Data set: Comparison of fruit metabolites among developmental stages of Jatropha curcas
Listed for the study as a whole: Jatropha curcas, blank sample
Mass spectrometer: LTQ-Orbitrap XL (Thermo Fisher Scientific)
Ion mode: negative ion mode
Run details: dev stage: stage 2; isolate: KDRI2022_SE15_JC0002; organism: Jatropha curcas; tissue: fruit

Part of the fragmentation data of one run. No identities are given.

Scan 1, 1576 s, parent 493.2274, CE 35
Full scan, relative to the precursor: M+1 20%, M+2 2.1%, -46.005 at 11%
447.0879 / 100%

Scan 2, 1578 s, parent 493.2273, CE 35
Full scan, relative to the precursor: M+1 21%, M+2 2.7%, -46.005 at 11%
447.1441 / 100%

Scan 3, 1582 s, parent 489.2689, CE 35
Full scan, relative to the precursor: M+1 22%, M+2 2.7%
171.0891 / 17%, 209.2073 / 3%, 211.1685 / 4%
213.2206 / 2%, 227.1784 / 2%, 229.1494 / 27%
247.2598 / 4%, 273.1502 / 3%, 291.2702 / 50%
309.2029 / 43%, 311.3301 / 44%, 327.1713 / 100%
351.2283 / 4%, 373.3303 / 3%, 391.2624 / 31%
471.2371 / 28%

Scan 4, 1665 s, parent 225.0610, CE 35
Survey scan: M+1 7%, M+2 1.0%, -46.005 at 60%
178.9895 / 100%

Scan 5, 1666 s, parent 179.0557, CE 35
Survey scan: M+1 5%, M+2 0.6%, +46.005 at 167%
87.0014 / 9%, 89.0017 / 32%, 98.9743 / 2%
113.1006 / 11%, 117.0811 / 6%, 118.9798 / 17%
124.9489 / 4%, 130.9587 / 7%, 135.0144 / 4%
141.0815 / 4%, 142.9871 / 40%, 148.9594 / 8%
159.0289 / 9%, 160.9865 / 100%

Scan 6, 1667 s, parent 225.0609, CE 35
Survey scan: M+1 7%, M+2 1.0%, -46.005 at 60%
178.9632 / 100%

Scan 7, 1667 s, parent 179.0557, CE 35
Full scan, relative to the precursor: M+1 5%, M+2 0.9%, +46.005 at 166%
71.0743 / 5%, 86.9339 / 6%, 89.0645 / 38%
99.1037 / 3%, 101.0312 / 7%, 107.0159 / 3%
113.0303 / 10%, 117.0685 / 8%, 118.9286 / 31%
125.0433 / 6%, 131.0310 / 12%, 141.0897 / 3%
143.0961 / 36%, 148.9350 / 8%, 159.0325 / 7%
161.0388 / 100%

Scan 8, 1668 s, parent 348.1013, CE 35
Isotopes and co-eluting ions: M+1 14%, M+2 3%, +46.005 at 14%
207.0445 / 100%, 304.1771 / 87%

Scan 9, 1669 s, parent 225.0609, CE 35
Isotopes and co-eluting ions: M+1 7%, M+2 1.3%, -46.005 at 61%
179.0049 / 100%

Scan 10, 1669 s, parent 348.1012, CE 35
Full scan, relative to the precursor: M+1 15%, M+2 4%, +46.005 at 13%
207.0672 / 100%, 304.1448 / 89%

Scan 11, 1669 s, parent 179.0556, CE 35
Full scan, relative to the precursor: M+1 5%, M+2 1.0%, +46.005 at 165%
87.0826 / 9%, 89.0368 / 47%, 101.1144 / 7%
113.0995 / 7%, 117.0316 / 5%, 119.0051 / 22%
125.1144 / 6%, 131.0552 / 11%, 135.0848 / 4%
141.0049 / 4%, 143.0974 / 38%, 148.9966 / 6%
159.0899 / 9%, 161.0788 / 100%

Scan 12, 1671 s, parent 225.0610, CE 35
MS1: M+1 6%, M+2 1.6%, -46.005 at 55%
178.9942 / 100%
